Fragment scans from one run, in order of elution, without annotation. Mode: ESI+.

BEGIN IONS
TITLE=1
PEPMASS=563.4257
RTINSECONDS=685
90.9782 85
135.0746 57
158.9664 90
184.8916 69
199.1741 65
226.9496 102
240.1474 57
241.2330 61
267.0562 67
282.2769 98
395.0856 55
408.3410 55
418.9987 65
451.3037 199
452.3033 139
493.3819 77
560.3911 60
560.5192 82
561.3261 152
561.4069 99
561.5040 86
563.4294 999
END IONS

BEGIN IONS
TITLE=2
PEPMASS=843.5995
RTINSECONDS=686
87.0437 94
136.0583 97
261.1507 105
300.1513 88
323.1017 88
329.2625 101
346.1588 83
389.2789 88
469.2382 114
471.6830 104
512.3472 97
584.9990 89
733.4263 83
740.4308 99
746.6374 88
761.6015 178
762.6025 159
783.5861 385
784.5849 254
839.6093 113
841.0850 94
843.5981 999
END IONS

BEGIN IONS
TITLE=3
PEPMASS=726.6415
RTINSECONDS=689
124.1212 132
229.1885 144
246.2753 119
274.2725 108
284.2090 92
382.2975 310
424.4186 101
425.3618 143
470.2938 92
475.3994 98
494.4385 92
512.4678 318
546.5074 112
554.5224 252
568.9804 111
658.6345 999
659.6455 387
660.6460 291
666.6644 312
668.6759 128
685.5786 127
723.6784 167
END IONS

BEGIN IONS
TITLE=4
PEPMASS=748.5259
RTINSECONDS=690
216.9199 53
233.0783 45
251.0898 100
320.1438 56
359.2030 50
554.3954 81
576.3787 48
577.3896 55
633.4017 45
636.4165 79
666.5238 133
667.5269 66
688.5061 322
689.5138 126
702.3969 87
703.3931 47
744.4376 50
744.5322 304
745.5303 252
746.3996 45
746.5380 191
748.5261 999
END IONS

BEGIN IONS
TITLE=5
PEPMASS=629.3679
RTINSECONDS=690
176.0585 70
228.8651 62
302.1470 84
312.0437 62
333.2802 72
346.1771 78
347.8768 62
400.6859 62
407.0904 70
409.2109 87
419.7168 65
437.1831 75
440.1935 69
497.3077 79
516.3523 73
545.1099 63
554.1840 67
574.4419 63
602.8915 75
612.9442 65
627.4814 80
629.3669 999
END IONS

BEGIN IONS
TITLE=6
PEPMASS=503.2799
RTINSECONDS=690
163.0663 129
179.0650 168
184.8917 219
185.8854 146
200.9810 143
216.8239 139
218.9837 153
229.1960 129
232.8429 195
245.1096 134
260.1243 226
278.1310 143
287.1578 151
320.8595 129
390.2536 139
399.2260 153
409.3798 136
437.2206 143
457.2758 319
458.3039 160
465.3465 134
503.2798 999
END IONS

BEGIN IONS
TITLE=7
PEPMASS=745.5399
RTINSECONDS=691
228.0929 148
264.1604 153
269.1005 145
289.1239 118
308.1453 175
472.9020 118
487.3150 121
554.4030 172
554.4492 158
576.3908 172
577.4274 111
636.4021 137
666.5302 241
667.5298 191
682.5050 186
688.5098 999
689.5115 322
701.4062 121
702.4004 262
742.5223 477
743.5225 404
745.5414 622
END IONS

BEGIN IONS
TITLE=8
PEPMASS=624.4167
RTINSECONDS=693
135.0011 74
162.0513 81
184.8883 96
236.0990 73
297.8388 77
358.9037 77
383.1436 98
400.6738 85
436.1733 79
439.1976 421
440.2015 90
495.2631 999
496.2708 384
537.1147 105
551.3306 511
552.3292 304
553.3398 107
554.9939 81
607.3833 180
608.3873 96
609.3799 90
615.4226 77
END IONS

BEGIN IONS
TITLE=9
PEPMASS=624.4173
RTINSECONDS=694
90.9766 108
115.0754 112
117.0865 108
176.0678 154
179.1782 113
216.9240 180
351.2246 119
439.2052 257
440.1928 128
495.2658 999
496.2715 320
502.0692 138
521.9730 106
551.3257 714
552.3254 126
553.3489 117
555.4807 136
559.3746 112
607.3903 126
608.3942 125
621.4101 115
622.3701 113
END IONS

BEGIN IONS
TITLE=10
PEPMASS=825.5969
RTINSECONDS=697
80.9471 124
207.1333 142
218.1684 132
226.9501 138
236.0255 126
306.1676 138
323.1665 140
345.2138 651
346.2207 128
371.1595 138
388.2470 607
389.2010 256
407.2094 152
467.2047 124
477.3156 176
508.7864 134
519.3648 132
602.4279 124
658.4896 150
765.5522 172
823.5704 174
825.5965 999
END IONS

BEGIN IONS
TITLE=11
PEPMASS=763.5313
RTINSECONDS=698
208.7989 85
226.9536 88
257.1256 94
261.0132 94
266.1026 91
273.1860 87
285.1057 90
309.1245 83
380.2375 103
424.2818 84
507.2944 87
546.3679 84
629.3950 107
641.4393 93
649.3971 97
710.1327 105
759.5840 90
760.3959 90
760.4774 91
761.5167 492
761.8767 84
763.5318 999
END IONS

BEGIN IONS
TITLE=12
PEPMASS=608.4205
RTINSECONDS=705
158.1582 145
193.0897 115
279.2130 66
338.9953 87
354.2989 106
405.8448 87
415.0270 79
429.2813 83
439.1983 83
468.7289 100
475.3239 98
529.3175 132
541.5068 149
545.4460 79
593.3987 106
601.2647 94
602.2010 89
604.4227 83
605.4022 96
606.4401 130
606.5309 70
608.4254 999
END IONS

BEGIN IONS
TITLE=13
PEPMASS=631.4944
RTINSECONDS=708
278.1964 62
290.1797 84
293.0312 55
354.3574 69
392.3963 58
395.8535 59
418.2525 180
427.1487 69
473.1618 58
474.3125 471
475.3181 206
476.3215 63
513.9561 62
530.3753 999
531.3777 443
577.4713 56
586.4384 549
587.4355 153
588.4492 77
619.5520 57
628.7547 69
629.0987 62
END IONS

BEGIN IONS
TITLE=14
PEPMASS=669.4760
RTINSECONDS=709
145.0844 117
177.0901 133
239.0555 123
362.1836 127
419.2477 139
455.4671 129
474.2303 123
474.3124 699
475.3136 306
475.3652 203
476.3221 125
530.3805 780
530.4409 177
531.2836 117
531.3789 600
586.4403 999
586.5146 121
587.4322 602
587.4777 356
588.4485 161
666.5515 115
666.7722 133
END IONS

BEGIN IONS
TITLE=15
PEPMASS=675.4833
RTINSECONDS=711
175.1650 137
177.0847 116
178.0870 120
199.1531 130
235.0930 141
241.1112 143
250.9075 139
292.1994 133
337.2395 165
452.4198 126
453.2405 126
482.5197 120
499.4425 128
530.3748 278
563.3622 130
563.4579 145
567.3214 120
586.4494 116
596.7403 137
644.4615 126
672.5120 186
675.4808 999
END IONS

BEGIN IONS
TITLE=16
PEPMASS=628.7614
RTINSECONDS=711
166.9857 74
217.1458 70
217.1751 77
244.1582 75
302.2096 74
308.3329 84
331.2229 79
409.2924 104
474.3098 100
525.3553 93
530.3754 549
531.3779 250
581.8676 70
585.8889 80
586.4404 999
587.4404 192
590.0142 119
590.4682 100
603.6022 83
626.4092 73
626.9095 83
628.7557 75
END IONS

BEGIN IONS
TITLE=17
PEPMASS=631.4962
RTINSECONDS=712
172.1153 162
175.0355 167
242.2570 152
368.8694 152
376.3944 177
449.5265 149
468.9729 149
472.3541 144
474.3138 999
475.3200 392
502.4263 149
530.2952 200
530.3788 956
531.3749 786
531.4341 218
586.4387 882
587.4416 519
628.5392 167
629.0701 260
629.1079 293
629.4071 255
629.4684 170
END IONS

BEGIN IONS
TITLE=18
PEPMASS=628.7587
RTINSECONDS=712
87.0440 102
166.0847 89
175.1369 86
215.1426 92
242.9567 81
292.2256 89
355.0316 90
407.8405 87
420.4622 89
438.2935 121
462.2854 104
474.3109 146
475.3109 108
495.9422 80
530.3745 487
530.4224 84
546.3781 108
586.4388 999
587.4460 324
588.4703 104
598.4148 93
628.7538 203
END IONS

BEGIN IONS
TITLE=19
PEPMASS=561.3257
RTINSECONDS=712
135.0243 169
218.0189 117
281.3022 126
290.2104 133
371.1676 144
388.2376 120
423.2918 117
452.2957 126
470.3299 126
474.3306 122
515.3174 189
519.3596 138
519.4288 120
521.3662 129
536.3643 115
539.3841 115
559.3813 888
559.4661 158
559.5126 618
559.5952 131
559.7155 147
561.3237 999
END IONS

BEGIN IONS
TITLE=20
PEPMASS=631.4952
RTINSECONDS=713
132.9643 104
167.0693 86
204.9841 101
226.9495 99
241.1374 111
252.8777 99
260.1366 85
362.1931 129
409.2147 125
412.4488 89
418.2482 209
474.3085 999
474.4113 89
475.3280 87
530.3726 571
531.3817 216
532.3712 125
586.4344 159
587.4383 167
628.5439 107
629.1021 89
629.4266 101
END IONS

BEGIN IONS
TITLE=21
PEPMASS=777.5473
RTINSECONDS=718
169.0617 91
177.1006 73
191.1298 76
207.1475 77
215.1107 77
221.0790 87
226.9523 161
233.1299 71
265.1143 97
285.0948 95
312.0461 81
349.2341 77
376.1663 96
409.2496 73
521.3928 128
592.4038 87
665.4257 107
705.4200 75
754.9946 75
775.5350 742
775.7524 76
777.5441 999
END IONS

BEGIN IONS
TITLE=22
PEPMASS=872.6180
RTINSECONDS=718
87.0455 264
107.9639 133
113.0584 111
115.0753 131
177.1191 170
226.9402 149
252.9666 160
258.8817 146
276.1212 149
286.1738 146
323.1628 122
380.1674 133
416.2856 129
420.1981 188
427.8431 111
566.9547 116
571.0209 155
589.3933 131
652.5123 120
817.5959 162
870.6092 214
872.6224 999
END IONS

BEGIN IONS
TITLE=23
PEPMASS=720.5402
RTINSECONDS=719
99.0808 75
215.1452 80
244.1690 86
278.1370 76
280.1538 110
324.1518 83
436.3313 76
452.2965 264
478.2872 95
497.2780 440
497.3738 92
499.2917 103
530.3779 127
548.3962 111
564.4213 120
587.4379 85
608.4139 121
608.4596 101
609.4225 151
717.4152 96
718.4303 137
720.5401 999
END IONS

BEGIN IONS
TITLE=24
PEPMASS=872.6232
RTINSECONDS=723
139.9475 83
176.0608 89
200.1278 86
226.9487 154
233.1859 83
261.8888 79
276.9426 80
306.1831 89
350.1766 89
362.1722 82
372.0657 86
380.1708 140
381.1744 87
435.2955 85
449.2880 79
454.2443 86
481.3678 86
542.3543 90
737.4695 89
868.5952 89
870.6086 202
872.6249 999
END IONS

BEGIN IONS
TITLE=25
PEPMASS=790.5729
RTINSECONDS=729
110.0707 114
131.1622 92
204.1571 94
216.9206 133
225.1619 85
226.9494 136
251.1394 86
284.0057 97
308.1535 86
312.9247 88
318.2076 85
348.1823 108
360.8419 82
376.1785 148
416.9959 83
436.2413 85
436.9539 86
667.0703 85
679.4525 138
679.5168 100
787.5879 89
790.5756 999
END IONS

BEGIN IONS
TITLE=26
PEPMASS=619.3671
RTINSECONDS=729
151.0370 100
162.0501 218
185.1450 128
216.7466 137
226.9463 109
227.9596 128
242.2907 141
262.1256 109
341.0688 102
368.9033 111
451.2983 109
455.2000 111
531.3755 115
574.3751 128
574.4894 122
584.8994 113
594.4041 100
615.5755 111
616.5828 109
617.4869 105
617.5484 235
619.3632 999
END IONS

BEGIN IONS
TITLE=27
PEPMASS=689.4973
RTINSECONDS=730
85.0251 55
87.0423 59
158.9674 59
176.0656 78
207.1395 59
216.9290 72
243.2887 57
251.0833 56
252.1301 68
355.1332 55
465.2493 114
466.2437 54
571.5356 58
577.3712 428
578.3770 150
579.3841 55
622.4464 59
633.5505 55
668.9316 62
686.4321 61
687.5927 76
689.4992 999
END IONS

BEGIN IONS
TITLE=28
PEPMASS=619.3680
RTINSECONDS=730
107.9766 180
162.0527 160
175.0357 175
176.0640 240
177.0694 130
226.9485 190
261.9041 137
287.9935 137
309.3174 127
346.0586 140
348.8600 142
479.0011 137
489.3591 127
503.0107 142
555.4352 145
567.5079 137
573.4191 187
576.4125 127
583.3681 152
616.5898 200
617.4970 350
619.3654 999
END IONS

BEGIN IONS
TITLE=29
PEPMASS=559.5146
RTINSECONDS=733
90.9803 124
158.9644 178
162.0486 113
175.0404 103
177.1085 113
200.9515 111
216.9232 124
217.9334 103
226.9568 113
283.2622 120
310.8917 139
313.1073 113
357.1924 111
515.3227 159
516.3153 160
519.3607 183
521.3798 143
526.5150 145
556.3427 103
556.5912 124
557.4323 113
559.5147 999
END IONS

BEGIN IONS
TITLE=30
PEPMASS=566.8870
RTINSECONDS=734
90.9783 143
139.0052 159
144.0780 148
158.9614 302
159.9625 139
162.0573 148
215.9979 134
226.9524 999
227.9474 116
236.0925 121
239.0216 172
272.9623 132
282.2827 246
302.2217 130
310.3156 197
312.3164 152
312.3621 143
346.9863 112
366.9773 121
376.1700 134
524.3958 199
527.4140 116
END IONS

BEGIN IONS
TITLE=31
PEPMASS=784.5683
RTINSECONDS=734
115.1137 186
130.1713 186
162.9025 163
204.0604 160
204.1314 208
217.1740 166
224.1665 211
226.9518 191
252.8780 163
255.1560 180
313.1301 324
323.1948 186
335.2136 177
362.9290 166
368.0826 180
411.2189 175
485.3114 163
493.3410 163
582.2001 166
678.4388 166
717.8766 186
784.5681 999
END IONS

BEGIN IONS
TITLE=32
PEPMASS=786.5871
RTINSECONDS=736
158.9627 154
176.0698 120
195.0062 155
205.0823 106
216.9234 101
229.1780 121
279.0880 169
296.0452 104
312.0478 157
349.2036 113
363.2721 108
421.2590 106
506.3060 111
514.9443 118
526.3859 104
623.9568 104
672.4510 147
677.4309 200
678.4585 102
772.8719 106
784.5717 767
786.5891 999
END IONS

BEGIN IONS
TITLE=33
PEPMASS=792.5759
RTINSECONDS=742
132.1019 103
176.0679 91
200.9559 157
216.9283 116
226.9522 123
251.0860 93
263.2309 106
383.0804 94
384.3187 103
395.2014 96
420.9157 93
422.8895 112
531.3849 117
544.3537 100
550.3505 93
578.4465 94
717.8084 93
730.5176 117
788.5900 154
789.5482 999
790.5692 947
790.7693 96
END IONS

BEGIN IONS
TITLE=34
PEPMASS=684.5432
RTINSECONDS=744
169.0506 289
216.9186 297
221.0462 317
224.0661 232
239.0584 572
240.0629 309
241.0722 702
241.1077 309
257.0616 306
259.0832 232
272.9698 215
295.1162 374
297.1393 212
313.1257 444
315.1432 999
342.2418 209
351.1734 291
425.2534 478
426.2573 218
427.2689 238
593.4270 215
681.6154 249
END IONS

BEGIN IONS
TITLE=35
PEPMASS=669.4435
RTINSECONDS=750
158.0238 53
158.9652 202
169.0499 53
175.0394 91
176.0613 60
226.9532 260
241.0741 144
268.8291 64
281.3041 52
296.0186 63
321.7376 72
334.2879 57
362.9360 69
463.6616 62
529.9921 54
537.3306 59
640.9148 55
647.4426 57
667.4041 55
667.5032 133
667.5507 56
669.4418 999
END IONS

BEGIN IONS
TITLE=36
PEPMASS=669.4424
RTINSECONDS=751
148.9853 35
158.9637 58
195.0673 35
197.0826 51
208.9235 35
226.9531 131
239.0622 47
241.0730 56
242.0878 33
254.8940 33
284.8989 35
309.2762 33
343.9290 38
417.2498 43
431.2693 33
463.9342 36
537.3567 44
555.3805 37
604.5113 35
667.4838 81
667.5161 47
669.4421 999
END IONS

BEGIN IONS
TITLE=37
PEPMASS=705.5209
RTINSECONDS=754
156.9526 153
176.0645 192
200.9547 155
216.9226 251
226.9507 500
237.1786 158
261.2021 185
268.9512 187
296.2425 155
363.9076 160
482.3174 142
533.1695 153
533.3164 155
591.3926 213
645.3622 144
645.5034 283
646.3703 178
669.4352 240
702.4332 297
702.5558 254
703.5148 423
705.5259 999
END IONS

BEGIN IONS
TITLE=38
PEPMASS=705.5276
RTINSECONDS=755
154.1341 126
162.0493 227
226.9551 352
239.8964 99
243.9438 176
251.2003 140
261.1803 113
300.0396 111
325.1989 166
394.2390 102
532.3771 109
594.3968 125
605.3663 106
607.3863 157
643.4993 116
645.3917 178
645.5114 120
664.9900 106
669.4357 244
702.4309 179
703.5175 294
705.5202 999
END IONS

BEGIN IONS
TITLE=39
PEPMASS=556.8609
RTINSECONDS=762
87.0438 424
158.9617 445
162.0522 753
176.0807 417
200.9542 438
216.9226 999
218.9220 404
226.9508 910
226.9849 404
227.9503 397
249.1394 356
271.0377 356
284.2566 459
299.0367 356
352.8860 465
418.9665 390
421.0646 383
422.2280 383
422.6774 404
526.6196 540
553.8486 581
554.3566 431
END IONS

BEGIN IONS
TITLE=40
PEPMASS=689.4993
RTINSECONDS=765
80.9495 119
158.9671 129
211.0353 125
211.1277 127
218.9193 117
226.9538 133
254.1143 119
352.9005 223
364.9911 133
417.0515 139
465.2564 195
489.4405 123
535.3359 201
577.3748 168
578.3731 287
579.3850 305
619.4027 115
648.4659 117
686.4329 184
686.7957 129
687.5500 123
689.4974 999
END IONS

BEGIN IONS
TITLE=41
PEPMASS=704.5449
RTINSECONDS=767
176.1074 243
190.1246 471
226.9533 243
245.1193 247
276.1545 209
286.1435 749
287.1468 249
304.1593 568
305.1626 415
322.1653 999
323.1677 218
332.1565 262
350.1626 697
434.2885 837
435.2943 205
462.2862 496
463.2927 377
546.4186 297
547.4269 255
591.3900 285
592.4252 295
645.5182 205
END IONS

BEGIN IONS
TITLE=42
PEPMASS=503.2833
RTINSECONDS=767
105.0715 176
132.9903 102
137.1371 95
162.0512 271
163.0429 121
176.0684 218
176.0921 95
200.0656 121
232.9153 159
235.1353 131
238.8474 95
252.8759 229
278.1409 129
335.0682 98
399.2336 123
411.2810 106
428.4288 87
457.2809 409
458.3204 91
500.4909 87
501.3754 119
503.2868 999
END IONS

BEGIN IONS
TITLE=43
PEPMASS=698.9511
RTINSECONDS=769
87.0440 319
94.8625 313
145.0965 283
253.0712 596
257.1608 397
309.1312 554
325.2004 427
327.1363 325
359.1711 343
362.9219 337
400.3196 307
411.2476 343
430.9113 590
481.3743 367
482.3823 307
503.2818 313
537.4832 445
551.3843 307
631.5344 427
633.5142 343
695.5137 415
698.9543 999
END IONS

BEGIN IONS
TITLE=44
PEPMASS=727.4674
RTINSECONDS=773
87.0569 109
116.1142 123
203.1241 94
229.1423 96
242.2753 100
252.1612 103
294.9434 100
310.1564 120
310.6993 109
407.0416 107
453.1708 105
524.8384 98
607.5866 94
683.4819 129
685.4346 999
685.5831 103
686.4449 430
687.4447 296
688.4593 105
710.6679 98
725.4713 96
727.4710 183
END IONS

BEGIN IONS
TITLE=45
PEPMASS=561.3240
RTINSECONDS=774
122.9816 167
158.9623 270
168.0009 124
176.0649 134
183.0840 145
185.9870 122
258.9294 141
298.9886 134
301.2547 145
340.0008 160
358.1502 153
371.1590 141
399.2458 231
513.3922 155
514.9834 129
515.3170 210
517.3138 124
523.4084 126
529.2510 124
559.3777 999
559.5127 274
561.3253 589
END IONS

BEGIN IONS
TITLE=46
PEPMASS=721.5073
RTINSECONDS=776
131.0348 51
176.0653 107
181.0431 46
185.0775 42
203.1303 58
204.0607 41
206.8932 45
244.1635 49
247.2452 42
311.9235 51
501.3349 42
510.8155 45
533.3435 58
607.3900 49
612.4427 47
663.4442 62
677.2805 41
683.4239 99
685.4366 999
718.5532 74
718.6049 53
719.5535 168
END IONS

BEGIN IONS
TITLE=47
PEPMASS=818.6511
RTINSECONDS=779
152.0890 78
153.0796 72
156.1404 149
158.1194 114
158.1932 82
159.1547 71
398.2595 73
448.0286 71
460.1180 72
486.9750 78
594.3903 84
645.4658 76
684.4306 75
685.4380 999
685.6264 72
686.4431 288
687.4435 102
703.3919 70
706.5232 168
814.6000 81
815.0548 110
818.6536 311
END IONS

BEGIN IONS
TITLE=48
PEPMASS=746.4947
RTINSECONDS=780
84.0474 85
87.0907 92
108.0554 142
226.9515 111
495.2617 241
496.2783 124
496.3332 103
497.2930 91
498.3326 121
551.3281 685
552.3326 236
553.3256 101
569.3909 90
607.3922 999
608.4002 558
609.4169 113
663.4562 627
664.4553 406
665.4581 152
685.4335 97
686.4383 145
687.4570 121
END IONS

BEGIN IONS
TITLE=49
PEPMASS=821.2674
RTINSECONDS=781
156.1109 34
156.1444 38
158.0746 29
160.0457 35
226.9221 30
273.1355 38
401.1855 29
467.2314 38
539.5402 29
548.2911 49
660.4158 32
685.3178 999
685.4149 35
686.3204 424
687.3240 155
688.3308 43
689.4046 30
703.3204 34
818.5086 45
818.6570 33
818.9471 32
819.5060 129
END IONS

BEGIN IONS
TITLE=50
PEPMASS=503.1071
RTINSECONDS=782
182.9956 123
186.8006 112
309.1864 107
328.3503 66
367.0079 101
444.2123 68
444.2877 110
457.1154 215
501.1085 72
501.1886 55
503.1027 999
END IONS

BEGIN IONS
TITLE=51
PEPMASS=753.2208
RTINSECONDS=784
88.0900 136
206.8804 120
282.1404 123
364.0635 129
496.1288 125
551.1795 517
552.1912 127
577.2875 123
607.2308 386
609.2354 145
663.2774 245
665.2943 180
685.1700 127
685.2517 999
685.4561 120
686.2577 528
686.3166 120
687.2496 232
688.2571 180
691.2656 125
749.2272 147
751.2798 142
END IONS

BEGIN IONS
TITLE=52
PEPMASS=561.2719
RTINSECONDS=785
185.0766 92
245.8770 47
258.0846 49
282.2469 69
375.1148 73
399.1937 69
411.2338 104
469.2693 63
492.2018 155
515.2648 116
516.2775 110
517.2805 53
518.3209 77
518.5788 45
536.3097 87
558.1595 79
559.3298 415
559.3953 118
561.2722 999
END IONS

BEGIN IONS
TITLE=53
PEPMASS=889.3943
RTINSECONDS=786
69.0782 95
90.9820 123
155.0599 95
158.9644 359
159.9647 204
168.9137 86
200.1178 176
225.0629 148
226.2173 243
226.9507 999
227.9590 102
229.1430 116
230.0195 97
230.1396 116
230.2638 99
231.2059 123
273.0669 92
273.1983 141
377.0604 136
685.4398 187
686.4397 197
887.6252 86
END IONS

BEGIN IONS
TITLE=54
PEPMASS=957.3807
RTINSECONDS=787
51.0476 74
149.9806 61
158.9615 250
159.1386 96
226.9512 999
228.9625 88
250.9497 61
252.8911 91
260.9610 80
294.9380 311
299.1360 69
309.9174 72
313.1841 71
515.3255 59
615.8939 79
640.7226 74
685.4367 160
686.4458 93
687.4214 66
726.4706 77
753.4024 71
889.3851 66
END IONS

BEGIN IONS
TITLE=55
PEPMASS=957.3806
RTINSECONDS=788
87.0494 78
154.9933 103
158.9635 81
175.0325 85
216.9103 58
226.9521 999
227.9517 147
294.2776 53
294.9412 220
295.9438 58
299.1467 61
456.8254 56
552.2708 69
685.4328 298
685.5501 85
686.4504 143
689.9771 56
692.8991 52
703.4622 52
885.0051 57
889.3749 65
915.3203 78
END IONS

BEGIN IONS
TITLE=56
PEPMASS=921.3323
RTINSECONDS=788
226.9550 105
243.9296 129
254.2549 98
255.1542 111
257.0871 142
257.1314 164
259.1106 164
259.1471 133
259.2623 137
260.9358 124
261.1359 144
294.9430 102
379.9153 161
425.2071 98
467.2686 131
663.4291 122
685.4378 999
685.5041 102
686.4420 242
686.5611 111
703.4358 107
887.5676 124
END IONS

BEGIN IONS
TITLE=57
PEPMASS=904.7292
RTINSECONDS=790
158.9626 70
169.9262 64
197.1848 67
226.9525 208
237.1057 78
241.1744 192
242.2847 999
243.1857 75
243.2875 315
243.9416 123
244.1259 66
244.2285 72
245.1753 78
261.9228 64
362.9272 101
378.4407 67
430.9150 169
552.3408 64
607.3894 85
663.4552 177
686.4522 73
880.2751 81
END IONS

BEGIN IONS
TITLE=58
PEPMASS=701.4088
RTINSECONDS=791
90.9808 76
133.0840 71
158.9640 242
161.0231 64
162.0489 64
201.1154 77
205.0360 64
226.9518 999
268.9381 66
271.9162 79
294.9377 120
312.0431 66
362.9241 248
430.8425 87
430.9705 70
439.1013 74
449.4254 87
557.7983 76
577.5053 77
586.8873 63
698.4532 139
701.4036 145
END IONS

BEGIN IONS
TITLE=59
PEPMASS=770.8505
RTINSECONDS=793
108.0756 55
110.0747 85
125.1364 59
131.0667 62
142.9352 68
158.9646 153
160.0330 64
162.8799 57
201.1435 55
226.9525 999
227.9518 139
232.8905 69
294.9355 73
362.9254 380
363.9265 61
422.8828 58
430.9178 283
431.9226 57
432.9301 54
478.8351 58
634.8862 55
685.4479 79
END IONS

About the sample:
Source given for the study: Homo sapiens
Instrument: maXis
Preparation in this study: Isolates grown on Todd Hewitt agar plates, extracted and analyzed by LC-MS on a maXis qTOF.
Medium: Todd Hewitt agar
Material: clinical isolate from cystic fibrosis patient
Title: CF Strains Todd Hewitt Agar
